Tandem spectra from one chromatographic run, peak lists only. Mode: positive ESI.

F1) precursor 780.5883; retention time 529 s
101.1198 14
115.1472 18
235.2907 11
251.1976 12
286.2117 12
337.3209 21
338.3257 12
358.9306 11
365.3638 100
367.3554 13
417.4498 11
721.7773 21
759.3521 13
762.0323 11
773.0706 20
775.0478 15
775.5577 13
777.0770 11
777.8712 13
778.0415 21
778.1496 15
780.5851 15

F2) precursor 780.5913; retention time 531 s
177.1964 11
303.8882 11
325.4008 11
337.3156 10
338.3216 17
365.3647 100
366.3725 20
377.4449 14
391.9905 10
407.0640 12
445.6725 10
483.6739 10
495.5909 10
501.5948 13
543.7717 12
588.7218 10
721.8123 11
736.9910 12
777.9872 18
778.0770 16
778.6098 12
779.0754 12

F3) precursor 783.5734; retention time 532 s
175.1233 7
337.3128 8
357.0152 6
365.3643 53
366.3718 11
453.5329 7
617.6773 8
677.9318 6
767.0694 7
768.0511 6
772.5544 9
773.0586 9
781.0848 58
781.4016 7
781.5895 92
781.7668 11
781.8373 9
781.9604 11
783.5682 100

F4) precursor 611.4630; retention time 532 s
101.1226 11
105.0988 18
111.1109 12
117.1577 8
125.1688 7
129.1351 12
177.2016 100
178.2071 22
201.2370 19
202.2407 7
214.7949 8
273.3413 54
274.3415 15
293.3548 10
377.4322 70
401.4695 75
402.4689 12
473.5768 21
474.5787 9
577.6672 36
578.6655 7
593.8181 7
595.6883 32
596.7036 14
601.3198 11
601.8168 7
608.8106 7
609.3322 12
609.8232 11

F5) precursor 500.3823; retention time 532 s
95.1094 7
105.0986 18
109.1370 5
123.1204 6
126.1408 5
135.1658 10
153.1850 5
163.1839 5
171.2079 5
175.1248 100
176.1285 8
177.2020 75
178.2053 9
193.1474 5
198.2544 7
223.2801 5
229.2380 6
313.9092 6
315.3678 46
316.3729 12
334.4025 6
377.4320 17
378.4309 8
380.4570 5
439.6514 6
455.3985 5
461.3041 5
465.6857 4
466.7039 4
468.6761 5
476.7012 5
479.5800 5
481.7034 5
497.7157 5
498.6728 8
498.7217 5

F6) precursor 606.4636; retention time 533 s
191.1945 28
215.1844 30
265.3003 27
290.9109 28
298.9297 49
327.9711 53
337.3329 34
365.3680 47
506.0500 29
521.5443 87
598.3364 100
598.4161 42
598.8317 80
599.3242 57
599.8555 45
600.8133 42
601.3183 29
601.8181 33
603.8204 40
604.8251 36
604.9329 29

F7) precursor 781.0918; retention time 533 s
337.3178 5
365.3647 51
366.3687 7
573.7816 4
622.9290 8
745.0069 4
772.5719 7
773.0787 5
773.7397 4
777.9109 5
779.1461 7
781.0879 100

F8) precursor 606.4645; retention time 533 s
183.2161 23
240.8508 29
269.8888 18
298.9306 17
327.9674 19
330.4030 14
339.9716 13
365.3586 22
495.5981 15
521.5424 17
522.5591 13
590.8435 15
598.3313 100
598.8335 60
599.3342 27
600.3622 13
600.8109 30
601.3205 29
601.7735 13
602.9308 14
603.8318 31
604.8402 13
604.9445 13

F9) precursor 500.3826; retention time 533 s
105.0969 11
106.0992 7
107.1074 5
111.1448 4
119.1595 4
123.1191 4
175.1245 100
176.1343 4
177.2018 49
178.2076 8
179.2142 4
193.1463 8
223.2816 4
315.3684 23
316.3769 8
319.3235 4
352.4081 4
366.3693 4
373.4257 4
377.4320 12
379.4296 4
383.7029 5
417.4682 4
466.6932 4
497.6536 3

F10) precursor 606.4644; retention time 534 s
240.8486 10
327.9662 10
365.3650 9
521.5416 19
522.5522 14
589.8530 9
598.3298 100
598.8356 62
599.3375 38
599.8396 14
600.3293 8
600.8044 25
601.3129 15
601.8027 16
604.8358 8

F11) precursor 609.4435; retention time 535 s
101.1219 8
119.1616 8
177.2024 57
183.2136 8
201.2364 28
269.8836 9
273.3414 26
377.4344 38
401.4728 33
577.6591 11
577.8421 17
595.6873 32
596.6962 8
598.3358 27
598.8339 26
599.3326 18
600.8101 24
601.3140 8
606.8526 100
607.3528 88
607.7028 8
607.8030 34
607.8550 43

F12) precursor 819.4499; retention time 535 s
105.0997 4
173.2214 3
177.2008 3
201.2393 5
205.2171 3
241.2584 2
365.3666 52
366.3681 18
399.4175 2
441.4832 3
495.5741 4
545.5901 3
547.5961 2
599.6532 3
600.6532 2
641.7206 2
695.7950 5
801.9531 3
817.9138 100

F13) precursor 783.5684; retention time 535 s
167.1712 6
175.1164 6
337.3168 6
365.3642 53
366.3719 7
617.6921 8
750.6628 7
773.0724 17
780.9576 10
781.0896 87
781.5900 86
781.9636 10
783.5655 100

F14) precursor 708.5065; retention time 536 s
101.0929 6
125.1336 4
129.0950 4
147.1645 4
164.0860 4
176.1915 4
214.2189 4
241.2840 5
244.0159 4
249.2309 6
251.1225 6
269.8019 5
273.2574 9
283.2457 4
301.8196 4
307.1964 5
313.3696 4
327.1811 13
328.1820 4
337.2662 4
365.2498 100
366.2560 22
367.2553 4
383.2603 19
384.2657 6
390.1167 4
439.3387 26
440.3444 13
467.5062 4
495.4230 11
496.4236 15
551.3602 4
663.6619 26
664.6606 11
705.7653 6
705.8424 4

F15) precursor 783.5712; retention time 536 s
115.1459 10
117.1266 10
173.2072 14
175.1879 13
201.1757 7
209.2308 5
227.2264 5
231.2679 5
233.2461 7
284.3545 6
325.3695 6
337.2114 5
365.2502 48
366.2533 9
369.3797 5
429.4222 7
531.0699 5
608.7645 5
772.3149 5
772.8193 6
779.8174 5
780.8427 60
781.2174 7
781.3412 100
781.7115 16
781.8392 47

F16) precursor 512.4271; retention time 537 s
91.0848 3
95.1176 5
99.0743 5
100.0794 7
105.0647 26
105.1015 9
107.0806 3
109.1357 3
110.0996 3
113.0952 3
117.0948 3
119.1207 5
123.0843 6
125.0993 4
137.1027 3
142.1187 4
147.1675 6
165.1747 3
175.0716 3
175.1657 14
177.1453 83
177.1731 3
184.1071 4
193.1813 28
194.1840 5
195.1980 9
196.1979 3
211.1989 100
212.2008 21
213.2046 5
243.2029 3
250.2868 3
377.3155 25
441.4277 3
466.5289 4
499.3885 5

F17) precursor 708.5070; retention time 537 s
97.0942 5
101.0885 5
123.1574 4
138.1524 5
173.2033 5
174.2097 6
251.1275 5
307.2259 5
310.8018 5
327.1796 15
345.3407 5
355.3824 5
365.2507 100
366.2540 28
367.2518 5
383.2590 41
384.2651 8
391.3352 5
401.2750 4
439.3431 21
440.3456 14
467.5210 4
495.4230 20
496.4154 7
514.4728 5
551.5115 5
601.5134 5
607.5889 7
663.6633 48
664.6633 23
665.6711 11
673.5873 6
677.7125 5
691.6237 5
691.8051 6
705.7413 5

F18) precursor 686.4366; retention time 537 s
97.0982 55
105.0675 49
110.1017 47
111.1160 53
163.1983 45
173.2043 60
175.1874 45
183.1909 55
214.2160 47
215.1921 74
217.2300 47
225.2122 57
233.2472 45
243.7490 51
245.2068 51
259.2528 53
280.2818 53
293.2875 53
297.2666 47
297.3729 45
313.3591 51
319.8480 47
337.2079 66
346.1208 47
359.4349 45
403.3898 47
404.3640 53
439.3329 49
441.3527 60
517.5399 70
518.5446 55
619.5022 47
665.6720 87
666.6675 100
683.7601 47
683.7965 47

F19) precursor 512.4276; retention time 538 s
99.1050 3
105.0994 12
105.1359 4
113.1280 3
114.1357 3
123.1208 3
149.1898 2
175.1260 3
175.2230 3
177.2014 100
193.2435 22
211.2652 59
212.2705 10
377.4327 25
499.5485 6

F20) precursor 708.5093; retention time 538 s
99.1048 4
105.1354 4
111.1134 3
198.2433 4
201.2442 4
210.2535 4
240.8479 4
267.3223 4
270.8816 4
273.3438 5
327.2867 20
328.2901 5
365.3674 100
366.3731 23
383.3831 44
384.3878 5
395.4595 3
411.4819 4
439.4798 43
440.4817 12
495.5798 14
496.5794 9
507.6576 4
521.7119 7
551.6764 5
602.7007 5
607.7809 8
608.7626 5
621.7053 4
663.8694 48
664.8770 21
665.8729 10
673.8130 5
705.8276 4
705.9996 6
706.6151 4

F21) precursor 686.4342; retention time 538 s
93.1275 60
97.1224 84
105.1334 60
119.1617 62
129.1540 60
131.1638 65
177.1992 68
233.2300 62
254.2169 62
261.8681 62
264.8503 78
291.3080 62
328.2862 73
383.3822 62
385.3835 60
441.4939 97
442.4898 60
484.1642 70
567.6812 73
610.8387 81
647.9208 81
665.8813 92
666.8713 84
667.4751 60
667.8950 62
686.4374 100

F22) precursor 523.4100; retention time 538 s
105.1010 4
177.2004 3
243.2527 3
521.5433 100

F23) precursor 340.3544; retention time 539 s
105.0973 29
161.1956 7
163.1778 100
168.1600 6
177.1965 6
193.2459 6
205.2456 8
206.2555 6
221.2509 6
337.3073 6
338.3201 69

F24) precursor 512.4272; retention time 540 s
84.9732 3
93.1140 4
99.0453 5
99.1067 3
100.1389 3
105.0986 39
105.1363 5
109.1328 4
110.1386 3
119.1226 4
123.1214 10
125.1344 4
131.1687 4
141.0892 3
142.1708 3
175.1238 7
175.2162 3
176.1919 4
176.2183 4
177.2018 100
193.2463 12
194.2492 3
196.2321 4
211.2656 33
212.2668 7
240.1107 5
254.2992 4
291.3418 3
315.3750 4
377.4339 24
403.4911 4
477.8046 4
492.8275 3
497.7316 3
509.7700 4
510.7283 7

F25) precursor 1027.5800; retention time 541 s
111.1511 3
127.1412 3
163.1738 2
177.2070 3
201.2424 3
243.3015 2
315.3166 3
365.0755 2
365.1629 3
365.3640 100
366.3682 24
367.3703 6
439.4718 2
495.5794 2
631.5073 2
664.8746 3
665.8594 2
685.8721 16
686.8665 8
700.8113 2
864.1204 2
868.2028 3
974.6011 3
987.2519 3
989.3214 2
1025.4037 3
1025.4962 2

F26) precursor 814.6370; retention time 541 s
101.1210 21
105.0988 69
111.1125 47
129.1329 30
175.1285 34
177.2023 86
183.2236 22
201.2385 69
202.2438 24
273.3417 47
365.3652 100
377.4333 61
401.4699 56
423.4602 21
441.4893 28
473.5706 26
475.6781 18
495.5714 45
545.5767 18
546.5913 33
577.6653 64
578.6704 19
599.6530 28
601.6994 27
602.7155 18
653.0045 78
654.0097 33
674.8193 21
695.8021 22
745.8159 20
777.9042 18
778.9113 21
795.9223 22
796.9257 18
799.9321 20
812.9514 72

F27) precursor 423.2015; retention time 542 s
120.1625 54
149.1188 49
150.1235 62
251.1935 59
253.2222 76
337.3148 43
385.4757 57
406.6630 57
421.4839 100

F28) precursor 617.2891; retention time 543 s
101.1242 77
105.0977 60
106.1030 24
111.1141 68
123.1192 24
129.1342 36
139.1706 23
147.1895 25
177.2030 74
178.2040 34
195.2445 22
201.2384 58
202.2438 21
203.2448 32
271.2812 21
280.3507 23
327.9641 21
330.3692 31
377.4312 56
403.4768 35
441.4550 22
452.2001 21
599.8320 100
600.8358 69
601.7014 96
603.7112 33
613.8508 22

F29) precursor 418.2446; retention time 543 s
101.1230 5
103.0153 3
111.1125 9
121.1040 3
137.1799 4
149.1150 13
149.1626 3
150.1174 2
177.2006 2
201.2388 6
251.2088 3
259.2357 3
293.3584 3
401.4681 100
402.4724 14
403.4745 5

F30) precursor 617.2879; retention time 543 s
105.0975 45
106.1001 22
111.1128 52
112.1136 30
116.1515 23
129.1332 49
177.2011 60
178.2021 18
183.2199 14
201.2378 54
233.2664 24
269.8922 16
329.3668 29
337.3298 17
365.3589 19
377.4337 54
378.4393 31
401.4753 27
402.4628 18
403.4867 20
599.7009 25
599.8286 80
600.8359 48
601.7013 100
601.8348 19
602.7073 59
614.7209 18
614.9713 24

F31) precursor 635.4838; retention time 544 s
261.2666 16
291.3419 20
357.0041 17
401.4723 23
615.9417 16
618.8416 20
627.3688 22
627.8666 28
629.8547 31
630.8577 21
632.9832 22
633.6674 100
633.8467 26
633.9222 22
633.9763 21

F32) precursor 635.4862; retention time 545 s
240.8463 36
325.4001 34
337.3150 24
619.8246 24
627.3745 74
627.8788 56
628.3740 25
629.8539 41
632.9051 30
632.9861 34
633.6653 100
633.8282 34

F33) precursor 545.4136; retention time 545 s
177.2014 32
197.2531 45
223.2820 87
249.2470 40
259.2976 28
261.3094 100
265.2549 43
337.3143 62
377.4322 74
378.3806 47
378.4424 43
423.4648 43
529.7784 51
530.8456 51
540.1835 43
542.6639 72
543.5574 28
543.7405 70

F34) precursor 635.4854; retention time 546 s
240.8582 14
255.3230 11
269.8915 14
298.9215 12
627.3720 100
627.8727 58
628.3774 33
628.8923 11
629.8506 22
630.8464 21
630.9125 11
632.1720 13
632.9799 30
633.6668 62
633.8316 16
633.8986 10

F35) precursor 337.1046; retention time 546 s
105.1333 53
123.1213 67
189.1183 58
209.2567 64
335.1373 53
335.3959 100

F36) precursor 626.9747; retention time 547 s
149.1965 10
233.8226 12
240.8479 13
337.3220 13
345.4131 10
357.0118 10
463.6607 12
505.1691 10
568.5818 10
595.8460 12
607.0107 16
609.8953 13
613.8821 12
619.1788 10
619.5351 13
619.8704 12
623.6960 50
623.8330 31
623.9273 10
624.2183 10
624.7040 100
624.8513 14
624.8881 11
624.9457 14
625.1843 21

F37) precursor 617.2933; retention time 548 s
101.1243 35
102.1271 17
105.0991 70
111.1128 40
119.1618 16
123.1198 32
129.1354 23
147.1727 18
177.2019 54
201.2354 93
224.8212 15
265.2519 16
329.3672 26
335.3855 16
377.4350 87
401.4662 18
403.4735 21
522.5347 16
579.8504 27
599.7208 17
599.8289 64
600.8436 30
600.9457 22
601.7021 100
602.7003 32
603.6964 26

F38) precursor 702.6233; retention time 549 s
105.0982 26
109.1329 12
111.1156 11
119.1553 12
124.1232 12
133.1695 14
177.2028 59
178.2057 26
243.2460 12
279.3427 12
365.3627 100
368.9966 16
377.4296 37
378.4413 16
399.4861 13
419.5006 17
431.5252 11
476.1460 11
503.7090 12
504.7122 15
559.6782 12
617.6893 13
682.0144 15
699.9619 20
700.4710 19
700.9463 14
700.9860 22
701.0565 21

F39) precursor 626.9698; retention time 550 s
95.8961 9
179.0946 8
214.2695 12
269.8834 15
270.8779 8
327.9641 9
345.4220 15
357.0026 11
364.9961 9
424.0997 13
476.6754 9
606.9448 9
613.8657 11
623.6953 83
623.8302 12
624.1968 13
624.7025 100
624.7988 10
624.8392 20
625.1923 15
625.4601 10

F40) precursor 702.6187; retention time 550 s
101.1286 9
105.0980 24
133.1075 8
163.1764 16
177.2010 25
178.2025 7
244.2986 7
287.3502 10
293.3586 7
338.3164 11
343.3687 8
365.3673 100
377.4391 30
378.4377 16
398.8961 8
504.7180 11
525.6033 7
577.8385 7
578.6786 8
629.9845 7
646.8685 7
655.7863 7
686.0372 8
691.9688 7
697.4413 7
699.9333 8
699.9924 8
700.9191 9
701.0576 10

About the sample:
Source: Homo sapiens
MS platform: maXis
Material: skin swab
Title: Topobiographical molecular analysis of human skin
